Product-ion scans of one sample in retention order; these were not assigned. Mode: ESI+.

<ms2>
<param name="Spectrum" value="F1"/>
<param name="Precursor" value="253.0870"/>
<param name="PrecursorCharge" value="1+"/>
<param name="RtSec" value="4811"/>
<Mz>235.9720 235.1124 225.1603 217.1996 210.9871 207.1863 197.1785 194.9953 193.0842 179.0964 168.9792 165.1389 151.1049 123.0209</Mz>
<ab>34 686 48 125 999 72 65 207 200 38 89 41 27 50</ab>
</ms2>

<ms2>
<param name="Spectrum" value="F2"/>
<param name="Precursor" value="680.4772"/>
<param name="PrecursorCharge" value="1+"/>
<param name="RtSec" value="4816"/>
<Mz>663.5220 662.4984 645.7202 644.9770 627.7643 627.0648 624.5881 623.5366 622.5234 620.7299 608.5043 606.3421 568.5055 487.1350</Mz>
<ab>223 999 64 69 39 143 288 74 65 59 59 59 52 66</ab>
</ms2>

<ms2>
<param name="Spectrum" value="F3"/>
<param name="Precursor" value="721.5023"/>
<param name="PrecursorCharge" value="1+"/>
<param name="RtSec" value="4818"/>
<Mz>237.8232 195.0985 185.0760 184.0722 100.1119</Mz>
<ab>20 21 109 999 55</ab>
</ms2>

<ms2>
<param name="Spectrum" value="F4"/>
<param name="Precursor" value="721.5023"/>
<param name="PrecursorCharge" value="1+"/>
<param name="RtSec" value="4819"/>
<Mz>704.6674 703.5288 685.6337 663.7574 662.8618 661.4894 647.5602 633.4984 623.6495 597.5800 591.3835 575.5369 461.3982 184.0490</Mz>
<ab>166 999 128 121 100 493 94 82 137 129 114 97 95 475</ab>
</ms2>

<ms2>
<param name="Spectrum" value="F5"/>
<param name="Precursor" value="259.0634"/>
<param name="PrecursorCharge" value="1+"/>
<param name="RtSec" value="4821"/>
<Mz>242.1306 241.1083 231.1375 217.1297 215.1507 212.9985 203.1269 199.1665 185.0844 184.1422 175.0947 163.1781 156.9602 135.1718</Mz>
<ab>723 999 109 526 126 203 85 346 223 92 136 82 189 103</ab>
</ms2>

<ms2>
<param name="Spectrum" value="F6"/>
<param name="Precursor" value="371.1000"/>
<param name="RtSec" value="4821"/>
<Mz>355.0679 353.0416 329.0057 310.9952 301.0573 285.0080 283.0470 268.9481 266.9972 195.0348 159.0140 151.0410 149.0439 116.9674</Mz>
<ab>205 34 102 102 29 188 21 76 26 999 23 24 52 140</ab>
</ms2>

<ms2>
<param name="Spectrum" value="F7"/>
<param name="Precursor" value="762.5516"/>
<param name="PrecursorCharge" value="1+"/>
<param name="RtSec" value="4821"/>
<Mz>551.3249 495.2632 439.2014 185.0758 184.0722 124.9992 100.1117</Mz>
<ab>72 128 21 33 999 48 513</ab>
</ms2>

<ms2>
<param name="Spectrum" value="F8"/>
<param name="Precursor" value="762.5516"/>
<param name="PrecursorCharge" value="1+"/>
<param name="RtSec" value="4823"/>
<Mz>745.7499 744.8663 743.9711 702.6902 664.2253 663.4656 607.5541 577.5814 184.0044</Mz>
<ab>26 69 36 25 56 999 65 36 348</ab>
</ms2>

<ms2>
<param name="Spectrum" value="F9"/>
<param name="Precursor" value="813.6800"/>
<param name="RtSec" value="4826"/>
<Mz>796.7242 795.8361 794.9209 755.8496 754.7050 753.7014 673.7761 628.6277 627.7670 184.0423</Mz>
<ab>31 339 35 21 48 57 24 191 23 999</ab>
</ms2>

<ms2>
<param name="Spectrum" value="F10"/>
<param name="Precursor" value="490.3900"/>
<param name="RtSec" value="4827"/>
<Mz>472.4171 448.9525 426.2606 368.8907 254.2497 236.0924 210.7676 202.9660 180.8027 138.1438 137.0766 120.1076 116.9679 100.1116</Mz>
<ab>40 26 26 28 28 27 25 31 24 26 24 27 34 999</ab>
</ms2>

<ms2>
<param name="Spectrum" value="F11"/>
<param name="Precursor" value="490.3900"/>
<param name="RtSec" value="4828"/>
<Mz>473.3094 472.4178 455.2984 454.1876 450.0880 448.5237 445.3610 433.4616 432.3687 431.5289 430.4099 427.4422 402.2023 391.2704</Mz>
<ab>637 999 259 186 191 110 400 96 137 130 223 126 150 709</ab>
</ms2>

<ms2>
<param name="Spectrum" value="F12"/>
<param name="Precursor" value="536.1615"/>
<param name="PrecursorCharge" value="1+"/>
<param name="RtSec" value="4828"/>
<Mz>415.0343 359.0264 344.9743 341.0158 326.9640 299.0601 281.0495 239.0937 225.0418 223.0620 221.0829 167.0544 149.0440 100.1115</Mz>
<ab>187 138 344 88 102 999 800 56 75 88 136 150 659 52</ab>
</ms2>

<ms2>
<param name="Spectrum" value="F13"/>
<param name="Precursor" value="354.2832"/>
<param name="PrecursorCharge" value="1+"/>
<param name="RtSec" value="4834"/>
<Mz>337.2049 336.3776 175.0269 103.0476</Mz>
<ab>338 80 700 999</ab>
</ms2>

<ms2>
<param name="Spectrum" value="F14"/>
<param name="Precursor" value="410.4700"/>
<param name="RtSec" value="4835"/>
<Mz>393.3070 392.2839 375.4051 374.3639 369.2197 365.3938 353.1176 352.1947 351.2162 350.1969 323.3280 280.3113 216.9502 100.0947</Mz>
<ab>506 999 73 147 182 87 87 127 93 264 82 110 979 141</ab>
</ms2>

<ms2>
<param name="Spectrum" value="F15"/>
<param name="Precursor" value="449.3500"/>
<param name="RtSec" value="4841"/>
<Mz>449.3544 431.4006 431.3100 403.3210 361.3033 345.1887 229.7857 151.1476 150.0258 149.0222 123.1156 123.0795 109.1007 100.1117</Mz>
<ab>999 68 132 70 92 66 65 66 170 154 79 78 115 72</ab>
</ms2>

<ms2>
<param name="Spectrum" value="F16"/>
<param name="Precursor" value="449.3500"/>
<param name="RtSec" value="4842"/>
<Mz>449.3521 433.0722 432.2931 431.3869 389.2576 309.1926 308.1900 291.0953 290.0851 289.0782 143.1149 142.0494 141.0391 99.0756</Mz>
<ab>370 353 150 809 256 438 239 999 861 385 166 553 729 192</ab>
</ms2>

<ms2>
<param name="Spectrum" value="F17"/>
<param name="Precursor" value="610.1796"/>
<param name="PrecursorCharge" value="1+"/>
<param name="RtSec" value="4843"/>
<Mz>418.9933 415.0345 400.9827 355.0680 344.9739 299.0604 285.0081 283.2616 281.0497 266.9972 239.0935 221.0831 149.0441 100.1117</Mz>
<ab>66 90 126 999 54 210 349 106 183 54 133 305 180 47</ab>
</ms2>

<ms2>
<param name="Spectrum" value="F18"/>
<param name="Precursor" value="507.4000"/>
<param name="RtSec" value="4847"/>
<Mz>490.3760 489.4721 488.5198 471.3991 465.4644 463.4564 462.4503 461.4613 450.0592 449.3309 448.5033 447.4169 419.3990 251.1041</Mz>
<ab>86 999 63 150 50 53 727 189 154 111 115 280 84 46</ab>
</ms2>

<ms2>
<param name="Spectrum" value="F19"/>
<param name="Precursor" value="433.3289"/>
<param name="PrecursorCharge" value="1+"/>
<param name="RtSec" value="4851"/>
<Mz>416.3506 415.3790 322.9233 320.9406 318.9722 307.1782 293.1603 289.1646 275.0998 211.0312 148.9655 141.0902 127.0906 99.0930</Mz>
<ab>83 202 441 583 65 269 247 891 999 67 189 619 578 147</ab>
</ms2>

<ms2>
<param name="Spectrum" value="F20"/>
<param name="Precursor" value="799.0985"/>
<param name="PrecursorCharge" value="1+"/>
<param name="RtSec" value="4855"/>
<Mz>739.5563 733.3580 593.5862 429.0626 427.0590 314.9221 303.0544 257.0179 185.0754 184.0720 146.9803 123.0800 104.1068 100.1118</Mz>
<ab>94 51 76 386 67 125 44 44 71 999 127 49 44 178</ab>
</ms2>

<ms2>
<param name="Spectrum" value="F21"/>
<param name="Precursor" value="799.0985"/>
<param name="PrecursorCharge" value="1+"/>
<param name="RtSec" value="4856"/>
<Mz>781.8444 780.8859 756.5931 755.5898 740.7302 739.7296 738.8008 711.7129 658.7289 657.6908 605.2422 593.4930 429.2200 184.0851</Mz>
<ab>999 915 187 211 723 796 212 130 123 248 247 122 151 297</ab>
</ms2>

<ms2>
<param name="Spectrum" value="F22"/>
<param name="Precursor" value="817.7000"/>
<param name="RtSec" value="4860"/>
<Mz>800.8357 799.7837 798.9504 774.7576 760.0978 758.5468 757.4268 729.4703 677.7142 676.8119 632.7501 186.0754 185.0165 184.0192</Mz>
<ab>64 457 45 30 29 26 75 29 45 34 53 58 156 999</ab>
</ms2>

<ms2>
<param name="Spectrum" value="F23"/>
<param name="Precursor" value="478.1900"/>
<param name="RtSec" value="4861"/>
<Mz>461.2462 445.1281 443.3358 433.3777 432.4209 419.3389 418.4070 371.1657 370.2164 369.2258 297.0878 223.0743 222.1417 221.0682</Mz>
<ab>999 116 24 435 30 37 48 282 40 57 29 43 26 29</ab>
</ms2>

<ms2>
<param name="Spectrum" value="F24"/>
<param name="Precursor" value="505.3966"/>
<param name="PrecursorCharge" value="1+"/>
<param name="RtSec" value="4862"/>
<Mz>497.1678 488.3117 487.4625 486.8051 477.3268 470.3276 469.4859 447.2161 446.3765 445.3217 443.3183 417.4172 311.2578 283.0412</Mz>
<ab>199 153 999 134 104 123 142 453 94 390 145 92 155 109</ab>
</ms2>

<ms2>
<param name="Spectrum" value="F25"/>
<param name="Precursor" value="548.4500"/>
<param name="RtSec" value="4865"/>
<Mz>531.3801 530.4015 513.3680 512.4213 503.3954 490.3324 489.3601 488.3064 474.3584 449.3488 448.5127 418.3437 306.1020 305.0836</Mz>
<ab>500 999 140 87 78 143 84 184 130 321 171 97 144 134</ab>
</ms2>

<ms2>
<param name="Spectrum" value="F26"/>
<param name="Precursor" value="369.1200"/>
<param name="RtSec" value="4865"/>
<Mz>369.1217 327.0763 299.0601 281.0496 237.1086 225.0417 209.0770 167.0544 149.0440 147.0648 106.0858</Mz>
<ab>59 156 457 356 31 43 32 243 999 75 49</ab>
</ms2>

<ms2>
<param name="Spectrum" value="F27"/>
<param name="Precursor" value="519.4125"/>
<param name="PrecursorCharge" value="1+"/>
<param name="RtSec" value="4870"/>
<Mz>503.1765 502.3831 501.4721 500.4224 483.5222 474.4366 461.4005 459.4135 457.5201 445.3009 431.4106 420.3883 419.3667 255.0680</Mz>
<ab>95 193 999 76 86 90 223 247 76 104 71 92 78 95</ab>
</ms2>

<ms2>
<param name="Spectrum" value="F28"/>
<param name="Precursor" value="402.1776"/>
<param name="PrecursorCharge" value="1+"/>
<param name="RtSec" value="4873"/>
<Mz>385.2341 384.3294 383.3888 369.1445 367.3450 366.3505 365.3790 357.3179 356.3180 345.2765 344.1813 342.1902 301.2382 297.2879</Mz>
<ab>999 458 251 47 45 113 84 58 46 43 35 88 34 31</ab>
</ms2>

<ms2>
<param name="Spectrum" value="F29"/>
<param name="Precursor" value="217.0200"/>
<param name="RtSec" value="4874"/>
<Mz>200.1074 199.0909 185.1192 175.9969 175.1809 173.0342 171.1513 161.2043 159.1983 158.0275 157.0900 155.0651 147.0853 129.0460</Mz>
<ab>355 999 96 380 293 885 130 165 228 291 980 766 115 116</ab>
</ms2>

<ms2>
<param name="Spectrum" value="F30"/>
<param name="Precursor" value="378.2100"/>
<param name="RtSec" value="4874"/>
<Mz>360.2775 248.2756 178.0749 168.9265 142.0990 141.0904 113.0575 109.1009 100.1120 99.0437 97.0648</Mz>
<ab>999 333 368 384 392 481 465 454 435 731 639</ab>
</ms2>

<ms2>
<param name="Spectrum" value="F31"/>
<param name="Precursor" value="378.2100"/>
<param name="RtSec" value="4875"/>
<Mz>361.1716 360.2483 359.3034 343.1557 334.1940 333.2894 321.1208 318.1091 315.1913 141.1216 115.0738 113.0197 100.1308 98.8808</Mz>
<ab>659 999 175 102 104 142 92 304 95 94 93 132 114 133</ab>
</ms2>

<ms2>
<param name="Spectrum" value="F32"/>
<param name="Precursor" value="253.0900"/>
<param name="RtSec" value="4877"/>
<Mz>235.1658 227.0383 225.0587 217.1572 211.0297 195.0350 168.9831 150.9727 132.9622 126.9364 123.0799 116.9675 108.9261 100.1117</Mz>
<ab>40 46 55 33 253 66 999 41 157 121 31 50 467 47</ab>
</ms2>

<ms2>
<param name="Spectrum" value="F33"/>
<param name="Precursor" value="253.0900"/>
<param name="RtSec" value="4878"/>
<Mz>236.2285 235.1960 225.1871 217.1854 211.7828 211.0203 207.2029 197.1991 195.0819 193.1372 179.1057 177.0821 169.0269 123.1162</Mz>
<ab>36 660 99 126 46 999 105 46 237 209 41 44 122 45</ab>
</ms2>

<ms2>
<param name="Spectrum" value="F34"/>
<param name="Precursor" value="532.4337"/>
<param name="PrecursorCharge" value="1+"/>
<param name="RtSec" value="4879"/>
<Mz>515.3459 514.3632 504.5420 497.2877 490.4524 475.2499 474.2451 473.1454 472.1631 458.4785 456.1945 444.4052 434.4234 433.2487</Mz>
<ab>999 507 39 72 55 39 130 64 76 57 48 46 42 435</ab>
</ms2>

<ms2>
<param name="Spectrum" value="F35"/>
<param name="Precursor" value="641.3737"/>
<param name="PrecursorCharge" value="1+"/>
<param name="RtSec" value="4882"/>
<Mz>624.5021 623.5567 622.6450 583.5261 581.5423 567.4534 525.1839 509.4440 469.4677 427.2713 313.3156 311.3674 283.3190 195.0336</Mz>
<ab>257 999 271 173 190 135 105 145 132 111 97 106 156 403</ab>
</ms2>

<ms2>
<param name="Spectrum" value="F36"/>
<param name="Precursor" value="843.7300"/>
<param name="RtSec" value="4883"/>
<Mz>826.7809 825.7913 811.7148 807.8972 785.7122 784.6875 783.6572 781.7932 758.7241 755.6465 725.6810 658.7725 393.0912 184.0022</Mz>
<ab>53 668 48 59 112 72 203 62 92 56 42 95 107 999</ab>
</ms2>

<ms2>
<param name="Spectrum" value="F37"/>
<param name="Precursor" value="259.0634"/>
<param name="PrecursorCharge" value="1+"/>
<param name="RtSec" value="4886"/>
<Mz>242.1076 241.1503 231.1763 216.9766 216.1205 203.2560 199.1380 184.9868 175.0255 171.1259 159.0477 157.0141 133.0037 115.0613</Mz>
<ab>626 999 214 514 120 183 346 87 269 109 118 185 81 84</ab>
</ms2>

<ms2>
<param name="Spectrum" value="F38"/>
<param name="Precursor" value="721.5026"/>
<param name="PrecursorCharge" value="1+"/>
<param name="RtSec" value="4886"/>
<Mz>213.0835 185.0760 184.0721 141.8448 100.1115</Mz>
<ab>21 147 999 20 39</ab>
</ms2>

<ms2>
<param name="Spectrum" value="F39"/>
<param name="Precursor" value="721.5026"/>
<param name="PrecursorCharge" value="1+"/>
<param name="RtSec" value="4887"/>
<Mz>704.6801 703.5636 661.5703 647.4827 633.5590 623.5428 595.5360 591.4512 559.4313 547.5693 515.2771 485.4614 184.9975 184.0168</Mz>
<ab>169 999 805 179 203 176 137 241 167 133 132 168 208 661</ab>
</ms2>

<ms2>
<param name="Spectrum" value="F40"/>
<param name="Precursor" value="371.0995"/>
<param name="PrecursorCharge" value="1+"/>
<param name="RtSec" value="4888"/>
<Mz>355.0680 329.0058 310.9952 301.0574 299.0600 285.0081 268.9484 266.9977 195.0348 192.8965 159.0139 151.0407 149.0440 116.9675</Mz>
<ab>118 47 70 31 25 235 87 33 999 21 26 27 66 235</ab>
</ms2>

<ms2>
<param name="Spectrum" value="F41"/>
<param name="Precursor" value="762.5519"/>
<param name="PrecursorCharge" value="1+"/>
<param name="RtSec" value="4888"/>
<Mz>551.3248 495.2628 439.2006 185.0758 184.0721 124.9991 100.1116</Mz>
<ab>82 135 23 36 999 48 549</ab>
</ms2>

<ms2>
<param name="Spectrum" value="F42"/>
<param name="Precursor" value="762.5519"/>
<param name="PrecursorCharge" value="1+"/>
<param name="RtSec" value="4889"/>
<Mz>745.7555 744.7576 664.1611 663.4987 607.4244 577.5546 184.0047</Mz>
<ab>32 65 44 999 79 43 315</ab>
</ms2>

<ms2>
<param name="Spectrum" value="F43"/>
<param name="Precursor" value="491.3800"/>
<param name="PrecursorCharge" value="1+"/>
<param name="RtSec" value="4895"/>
<Mz>474.3099 473.3670 455.2081 447.3645 446.3746 445.4001 435.3224 433.3404 431.3419 417.1105 403.1995 392.2785 391.4359 329.2191</Mz>
<ab>77 999 98 56 50 64 101 107 178 74 121 57 75 79</ab>
</ms2>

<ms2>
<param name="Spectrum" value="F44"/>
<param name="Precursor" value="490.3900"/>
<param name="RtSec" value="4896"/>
<Mz>473.4134 472.4806 471.6714 455.2034 450.1506 448.4391 445.3389 439.3045 433.3427 432.2562 430.4446 403.1528 402.1687 391.3189</Mz>
<ab>602 999 181 250 101 93 244 91 107 144 135 117 135 834</ab>
</ms2>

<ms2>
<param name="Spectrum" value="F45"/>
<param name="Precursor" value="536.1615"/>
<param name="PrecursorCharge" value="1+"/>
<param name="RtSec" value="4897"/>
<Mz>476.8679 415.0344 359.0266 344.9744 341.0161 326.9641 299.0602 281.0496 239.0931 223.0621 221.0830 167.0544 149.0440 100.1117</Mz>
<ab>58 398 156 250 90 68 999 779 56 123 124 110 591 63</ab>
</ms2>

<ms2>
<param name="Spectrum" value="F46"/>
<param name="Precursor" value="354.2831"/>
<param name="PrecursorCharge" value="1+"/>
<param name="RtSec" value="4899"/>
<Mz>337.2770 266.9526 175.0697 103.0748</Mz>
<ab>300 22 669 999</ab>
</ms2>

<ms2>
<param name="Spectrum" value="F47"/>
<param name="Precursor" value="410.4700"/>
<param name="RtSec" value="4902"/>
<Mz>393.2799 392.3813 375.3270 374.4077 369.1158 368.2787 365.2846 364.3288 352.2526 351.2023 350.2543 311.3243 222.1196 216.9874</Mz>
<ab>609 992 109 111 116 70 178 61 92 65 355 90 65 999</ab>
</ms2>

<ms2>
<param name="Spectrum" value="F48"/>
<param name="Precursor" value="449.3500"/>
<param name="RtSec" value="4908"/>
<Mz>449.3558 431.3956 431.3711 431.3142 389.2690 389.2321 301.2383 184.9854 150.0254 149.0225 123.1160 109.1010 100.1121 97.1019</Mz>
<ab>999 45 46 71 44 60 46 46 65 142 96 85 56 56</ab>
</ms2>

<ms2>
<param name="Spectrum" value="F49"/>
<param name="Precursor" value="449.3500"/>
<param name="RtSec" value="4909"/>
<Mz>433.1017 432.3974 431.3703 391.3056 389.2572 309.1413 308.2390 291.1801 290.1184 289.0502 143.0768 142.0602 141.0744 99.0947</Mz>
<ab>511 117 849 170 270 338 293 999 907 495 181 637 855 186</ab>
</ms2>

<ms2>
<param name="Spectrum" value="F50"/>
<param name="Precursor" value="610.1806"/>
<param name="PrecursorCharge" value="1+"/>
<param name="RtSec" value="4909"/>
<Mz>418.9933 415.0351 400.9830 355.0680 344.9743 299.0602 285.0081 283.2620 281.0497 266.9978 239.0935 221.0830 149.0440 100.1117</Mz>
<ab>70 85 133 999 58 198 350 102 140 40 123 278 178 44</ab>
</ms2>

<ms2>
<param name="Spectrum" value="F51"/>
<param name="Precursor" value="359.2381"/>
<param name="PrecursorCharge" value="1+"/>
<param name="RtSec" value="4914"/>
<Mz>342.1909 341.2346 324.1940 317.2288 313.3102 303.2596 301.0701 299.0875 285.0012 283.2066 271.1430 205.1215 191.1678 122.9983</Mz>
<ab>378 999 76 101 209 95 86 231 112 85 281 75 77 202</ab>
</ms2>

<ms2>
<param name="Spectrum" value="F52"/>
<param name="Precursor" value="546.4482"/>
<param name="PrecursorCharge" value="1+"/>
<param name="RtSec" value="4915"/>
<Mz>529.5099 528.6509 527.9617 511.4110 486.4804 447.3206 445.7090</Mz>
<ab>183 154 47 26 32 999 20</ab>
</ms2>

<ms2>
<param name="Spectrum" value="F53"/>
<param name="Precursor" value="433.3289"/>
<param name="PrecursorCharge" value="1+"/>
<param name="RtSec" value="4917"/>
<Mz>320.9165 210.9491 208.9520 149.0225 98.9838</Mz>
<ab>22 166 130 375 999</ab>
</ms2>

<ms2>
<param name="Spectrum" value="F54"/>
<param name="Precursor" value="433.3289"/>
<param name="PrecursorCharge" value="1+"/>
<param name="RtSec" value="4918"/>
<Mz>416.3041 415.3812 322.9400 320.9310 319.0147 307.2026 293.1613 289.1282 275.1119 149.0212 141.0861 127.0651 99.0885 85.1015</Mz>
<ab>82 221 499 612 83 251 321 999 953 189 653 619 168 298</ab>
</ms2>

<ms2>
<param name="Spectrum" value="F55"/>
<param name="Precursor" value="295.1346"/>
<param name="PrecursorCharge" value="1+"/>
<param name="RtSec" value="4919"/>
<Mz>278.1955 277.1880 267.2264 259.2220 253.1079 249.2571 237.0916 235.1051 224.9923 209.0055 206.9809 149.1863 137.0773 123.0960</Mz>
<ab>33 324 31 33 42 23 323 43 81 54 999 37 24 31</ab>
</ms2>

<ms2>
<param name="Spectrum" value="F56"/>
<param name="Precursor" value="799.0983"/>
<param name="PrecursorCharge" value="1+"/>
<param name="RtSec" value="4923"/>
<Mz>781.7423 780.8571 756.6426 755.7504 741.7031 740.6747 739.6414 738.9072 737.9832 725.6511 701.7266 657.6837 429.2089 184.0150</Mz>
<ab>929 701 171 236 211 467 999 208 185 122 123 169 172 254</ab>
</ms2>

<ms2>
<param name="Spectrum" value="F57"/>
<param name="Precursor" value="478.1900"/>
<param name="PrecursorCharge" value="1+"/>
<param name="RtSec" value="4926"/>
<Mz>461.0546 459.5166 445.1541 433.3358 420.1873 418.3256 371.1309 370.2606 369.2413 297.1378 223.1296</Mz>
<ab>999 72 82 216 21 26 196 35 27 27 30</ab>
</ms2>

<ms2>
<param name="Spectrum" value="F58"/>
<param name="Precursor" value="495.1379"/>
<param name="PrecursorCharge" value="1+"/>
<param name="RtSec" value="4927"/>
<Mz>439.2008 383.1385 327.0761 259.0634 217.0170</Mz>
<ab>348 186 42 999 21</ab>
</ms2>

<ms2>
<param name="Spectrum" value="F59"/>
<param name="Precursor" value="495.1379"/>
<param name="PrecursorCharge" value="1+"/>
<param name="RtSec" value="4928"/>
<Mz>477.3672 476.5146 459.3898 439.1955 435.4046 383.1947 259.0238</Mz>
<ab>109 41 21 394 39 27 999</ab>
</ms2>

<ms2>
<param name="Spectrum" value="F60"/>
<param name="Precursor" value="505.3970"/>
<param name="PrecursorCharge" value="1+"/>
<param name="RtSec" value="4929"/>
<Mz>489.2404 488.4503 487.3997 469.3723 460.3623 459.4801 446.7123 445.2512 431.3639 418.3321 417.1981 405.3178 311.0485 151.0351</Mz>
<ab>78 179 999 64 77 52 99 324 71 57 139 80 77 69</ab>
</ms2>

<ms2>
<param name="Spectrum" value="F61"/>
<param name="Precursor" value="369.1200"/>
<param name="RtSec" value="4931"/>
<Mz>369.1213 327.0764 299.0603 281.0497 237.1086 225.0416 209.0774 167.0545 149.0441 147.0648 106.0858</Mz>
<ab>111 122 501 381 26 51 31 220 999 69 39</ab>
</ms2>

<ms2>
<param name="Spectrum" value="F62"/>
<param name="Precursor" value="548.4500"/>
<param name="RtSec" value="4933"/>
<Mz>531.4581 530.4747 512.4578 503.4229 491.3001 490.3075 489.3583 488.3611 475.4206 449.3781 448.4056 418.3108 306.2004 304.9565</Mz>
<ab>555 999 128 86 67 110 95 220 135 340 127 123 85 139</ab>
</ms2>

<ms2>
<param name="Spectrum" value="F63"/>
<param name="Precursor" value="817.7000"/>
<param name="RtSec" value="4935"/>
<Mz>800.8022 799.7520 799.1090 782.7827 781.7518 759.7614 758.7556 757.7373 757.0922 677.7677 632.6403 186.0567 185.0236 184.0100</Mz>
<ab>96 403 103 44 59 72 49 85 44 60 67 79 183 999</ab>
</ms2>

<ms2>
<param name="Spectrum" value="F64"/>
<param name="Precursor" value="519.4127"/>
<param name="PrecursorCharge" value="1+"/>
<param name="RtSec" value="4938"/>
<Mz>502.3810 501.4391 500.4963 483.5066 461.3464 459.4250 445.3796 443.4579 431.3825 403.3109 387.2842 325.2540 313.2125 283.1810</Mz>
<ab>180 999 81 62 204 226 121 66 60 69 59 74 87 60</ab>
</ms2>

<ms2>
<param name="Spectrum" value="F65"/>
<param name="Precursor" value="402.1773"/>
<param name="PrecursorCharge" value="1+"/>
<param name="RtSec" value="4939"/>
<Mz>385.1441 384.3124 383.3236 367.2459 366.3333 365.3610 357.4154 344.2734 342.3076 341.3676 339.2436 325.2211 295.0219 283.3126</Mz>
<ab>999 361 190 33 100 91 42 35 79 30 37 31 53 31</ab>
</ms2>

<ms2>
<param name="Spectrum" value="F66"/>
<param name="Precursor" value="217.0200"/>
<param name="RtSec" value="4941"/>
<Mz>200.1759 199.1685 185.2302 176.0494 175.0992 173.8029 172.9842 171.1554 159.1728 158.1225 157.0982 155.0640 147.1571 129.1330</Mz>
<ab>125 999 69 225 219 85 437 60 69 183 739 372 68 96</ab>
</ms2>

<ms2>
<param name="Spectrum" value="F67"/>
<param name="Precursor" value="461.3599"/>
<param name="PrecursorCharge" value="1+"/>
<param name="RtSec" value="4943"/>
<Mz>461.3587 389.2450 387.1678 382.6952 329.1900 269.1363 255.1191 195.0276 183.0626 149.0225 123.0409 100.1118 99.1156 97.1362</Mz>
<ab>105 46 94 32 30 57 101 35 46 999 32 79 32 29</ab>
</ms2>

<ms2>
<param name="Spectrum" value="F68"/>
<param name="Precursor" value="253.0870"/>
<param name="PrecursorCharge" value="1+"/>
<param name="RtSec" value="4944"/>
<Mz>227.0379 225.0588 211.0298 195.0992 195.0350 168.9831 150.9729 132.9623 126.9365 123.1161 116.9676 109.1006 108.9260 100.1117</Mz>
<ab>51 62 214 45 55 999 52 231 134 40 90 41 715 77</ab>
</ms2>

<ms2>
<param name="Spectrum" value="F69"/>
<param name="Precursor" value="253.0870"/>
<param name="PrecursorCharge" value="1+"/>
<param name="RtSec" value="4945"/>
<Mz>236.1949 235.1802 225.1888 217.2039 211.0243 207.2664 195.0605 193.0575 189.1802 179.1228 168.9454 151.1980 123.0711 100.0927</Mz>
<ab>31 568 34 105 999 57 235 179 26 50 94 31 33 25</ab>
</ms2>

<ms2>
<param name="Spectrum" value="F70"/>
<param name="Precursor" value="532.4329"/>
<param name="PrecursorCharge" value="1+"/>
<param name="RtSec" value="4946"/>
<Mz>515.4107 514.5552 513.6815 497.4168 496.7269 488.5770 487.3770 475.5154 474.2607 473.2003 472.1474 433.3513 431.2640 402.3330</Mz>
<ab>999 380 41 41 57 62 43 37 74 65 102 259 37 55</ab>
</ms2>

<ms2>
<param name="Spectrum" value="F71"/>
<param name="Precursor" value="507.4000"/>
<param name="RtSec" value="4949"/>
<Mz>490.3635 489.3677 471.3999 462.4351 461.4742 450.0635 449.2487 448.3174 447.3032 445.4564 419.3556 335.2408 251.1088 195.1115</Mz>
<ab>183 999 160 698 136 229 112 110 291 56 49 40 43 44</ab>
</ms2>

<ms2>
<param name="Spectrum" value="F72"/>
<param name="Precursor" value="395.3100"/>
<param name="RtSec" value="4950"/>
<Mz>378.1747 377.2758 359.2883 349.3416 335.1704 307.2487 235.0690 193.1399 179.0782 165.1616 151.0805 137.0528 123.1082 109.1405</Mz>
<ab>116 999 234 101 232 98 69 68 101 84 113 73 82 129</ab>
</ms2>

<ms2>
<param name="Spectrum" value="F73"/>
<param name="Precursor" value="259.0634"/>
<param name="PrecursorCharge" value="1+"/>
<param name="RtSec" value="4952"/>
<Mz>242.1120 241.1572 231.2084 223.1289 217.1306 215.8662 214.1174 213.0705 201.1784 199.1761 185.1964 182.1441 157.0161 153.0766</Mz>
<ab>502 999 116 90 967 170 200 175 145 280 109 115 495 89</ab>
</ms2>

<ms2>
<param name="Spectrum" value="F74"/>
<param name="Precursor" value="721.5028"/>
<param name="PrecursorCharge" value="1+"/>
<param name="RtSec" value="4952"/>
<Mz>348.1833 204.1029 185.0762 184.0721 181.0836 180.8952 177.1088 155.0699 137.0574 136.0344 124.9989 121.1027 100.1114</Mz>
<ab>22 21 133 999 25 22 23 21 26 21 23 23 42</ab>
</ms2>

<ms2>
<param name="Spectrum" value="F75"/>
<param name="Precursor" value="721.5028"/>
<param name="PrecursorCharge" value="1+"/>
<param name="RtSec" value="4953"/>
<Mz>703.6060 702.8809 685.6423 663.5021 661.4888 647.4866 633.6136 623.5234 597.6516 591.4160 547.4199 531.5610 485.3938 184.0061</Mz>
<ab>999 197 136 307 761 193 159 209 151 464 183 169 158 730</ab>
</ms2>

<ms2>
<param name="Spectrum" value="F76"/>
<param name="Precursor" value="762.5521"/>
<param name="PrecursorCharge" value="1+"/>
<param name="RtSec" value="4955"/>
<Mz>744.7848 743.9944 664.4563 663.4475 621.5632 607.3354 577.6412 183.9745</Mz>
<ab>76 36 36 999 25 109 41 336</ab>
</ms2>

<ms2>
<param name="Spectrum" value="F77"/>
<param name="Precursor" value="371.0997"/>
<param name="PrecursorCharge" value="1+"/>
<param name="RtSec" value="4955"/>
<Mz>355.0680 353.0416 329.0056 310.9951 301.0570 285.0081 268.9482 266.9978 195.0348 192.8961 159.0140 149.0441 118.9831 116.9675</Mz>
<ab>84 20 54 67 27 164 93 24 999 25 28 56 23 225</ab>
</ms2>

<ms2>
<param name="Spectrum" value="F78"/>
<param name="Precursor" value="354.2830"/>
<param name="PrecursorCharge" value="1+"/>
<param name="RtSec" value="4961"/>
<Mz>337.2170 336.4120 175.0544 103.0847</Mz>
<ab>317 79 710 999</ab>
</ms2>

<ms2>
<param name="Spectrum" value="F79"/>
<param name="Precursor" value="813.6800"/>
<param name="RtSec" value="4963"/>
<Mz>796.6017 795.7841 794.9796 755.5964 754.6333 753.6754 728.7028 726.7898 673.6053 628.6340 627.5792 183.9899</Mz>
<ab>37 347 56 47 56 88 26 27 37 230 23 999</ab>
</ms2>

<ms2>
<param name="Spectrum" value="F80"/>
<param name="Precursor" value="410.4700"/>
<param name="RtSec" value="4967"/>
<Mz>393.2897 392.3022 375.3616 374.3886 369.1724 353.1985 352.2773 351.2393 350.2403 322.2792 280.2101 216.9894 164.0961 123.0630</Mz>
<ab>558 999 74 101 124 123 147 134 328 65 105 937 55 70</ab>
</ms2>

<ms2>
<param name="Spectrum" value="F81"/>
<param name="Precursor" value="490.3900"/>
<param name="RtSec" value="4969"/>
<Mz>473.2884 472.4138 471.4492 455.2633 454.1530 449.9270 445.3236 433.2874 432.3555 430.3141 427.2672 403.2745 402.1791 391.3068</Mz>
<ab>511 999 113 312 159 197 402 101 124 183 110 73 89 948</ab>
</ms2>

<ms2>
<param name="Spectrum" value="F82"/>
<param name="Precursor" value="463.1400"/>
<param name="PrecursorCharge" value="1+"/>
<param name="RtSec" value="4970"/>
<Mz>446.1736 445.5083 444.3664 427.4019 405.1733 403.2859 305.2657 291.1960</Mz>
<ab>999 315 54 24 28 58 23 24</ab>
</ms2>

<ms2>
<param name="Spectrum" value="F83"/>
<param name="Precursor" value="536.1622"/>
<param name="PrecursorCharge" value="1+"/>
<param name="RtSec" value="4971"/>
<Mz>417.8559 415.0348 359.0273 344.9746 341.0167 326.9641 299.0605 281.0500 239.0942 225.0419 223.0622 221.0832 167.0546 149.0442</Mz>
<ab>77 182 133 363 90 83 999 795 63 83 87 127 163 696</ab>
</ms2>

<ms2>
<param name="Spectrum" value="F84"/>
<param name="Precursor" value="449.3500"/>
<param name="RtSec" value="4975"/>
<Mz>449.3561 431.3579 361.3075 361.2626 235.1294 226.1205 151.1469 150.0262 149.0222 123.1160 109.1004 100.1113 97.0999 95.0848</Mz>
<ab>999 48 40 51 39 64 52 98 96 57 59 45 45 43</ab>
</ms2>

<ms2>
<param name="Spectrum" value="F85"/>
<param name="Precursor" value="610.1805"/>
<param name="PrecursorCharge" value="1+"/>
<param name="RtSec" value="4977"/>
<Mz>418.9932 415.0343 400.9826 355.0679 344.9745 299.0602 285.0080 283.2615 281.0497 266.9977 239.0934 221.0830 167.0540 149.0441</Mz>
<ab>77 94 108 999 69 200 349 108 156 42 135 291 40 181</ab>
</ms2>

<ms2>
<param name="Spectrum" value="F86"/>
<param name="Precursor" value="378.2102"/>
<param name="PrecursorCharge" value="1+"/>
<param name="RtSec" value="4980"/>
<Mz>361.2813 360.2649 359.2959 343.2299 342.3802 321.3005 320.2395 318.1809 289.2875 248.1216 123.0578 100.1114 99.0869 97.0085</Mz>
<ab>825 999 251 148 153 141 208 266 164 176 143 179 258 170</ab>
</ms2>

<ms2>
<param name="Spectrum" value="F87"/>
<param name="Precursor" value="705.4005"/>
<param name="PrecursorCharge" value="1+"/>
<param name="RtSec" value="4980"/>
<Mz>582.2353 579.3550 554.2203 492.9417 469.3255 453.2166 327.0717 264.3321 259.0636 224.9145 185.0747 184.0723 181.0822 123.0409</Mz>
<ab>44 159 41 40 203 79 55 41 840 46 112 999 49 69</ab>
</ms2>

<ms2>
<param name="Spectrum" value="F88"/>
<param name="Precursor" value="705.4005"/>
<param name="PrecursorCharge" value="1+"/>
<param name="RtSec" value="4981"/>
<Mz>688.5849 687.5999 686.7785 669.6579 661.5499 647.6116 645.5131 631.5200 617.4304 579.4808 575.4263 469.3521 258.9917 184.0616</Mz>
<ab>58 216 36 31 40 40 91 45 40 180 35 999 520 136</ab>
</ms2>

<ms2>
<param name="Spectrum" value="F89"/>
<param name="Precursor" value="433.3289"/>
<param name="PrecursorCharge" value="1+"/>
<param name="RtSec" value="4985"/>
<Mz>210.9487 208.9516 149.0224 98.9837</Mz>
<ab>114 104 333 999</ab>
</ms2>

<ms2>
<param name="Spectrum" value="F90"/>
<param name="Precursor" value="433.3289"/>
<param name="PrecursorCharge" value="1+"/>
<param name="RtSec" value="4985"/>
<Mz>415.2928 345.0573 322.8896 320.8866 318.9168 307.1424 293.1359 289.0652 275.0623 210.9799 148.9982 141.0718 127.0284 85.1019</Mz>
<ab>231 67 480 609 103 276 260 999 931 82 196 613 519 264</ab>
</ms2>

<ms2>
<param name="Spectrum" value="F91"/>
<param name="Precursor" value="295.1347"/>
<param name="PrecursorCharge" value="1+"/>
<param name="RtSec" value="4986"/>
<Mz>278.1367 277.1523 259.2753 253.1981 249.2357 237.0256 235.1195 224.9777 208.9783 206.9456 183.0530 149.0823 137.1070 122.9715</Mz>
<ab>30 462 58 28 41 513 89 57 51 999 26 38 36 29</ab>
</ms2>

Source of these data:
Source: Mus musculus
Acquired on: LTQ Orbitrap Velos
Method: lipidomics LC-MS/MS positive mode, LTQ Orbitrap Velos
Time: 7 days
Material: lung
Dataset: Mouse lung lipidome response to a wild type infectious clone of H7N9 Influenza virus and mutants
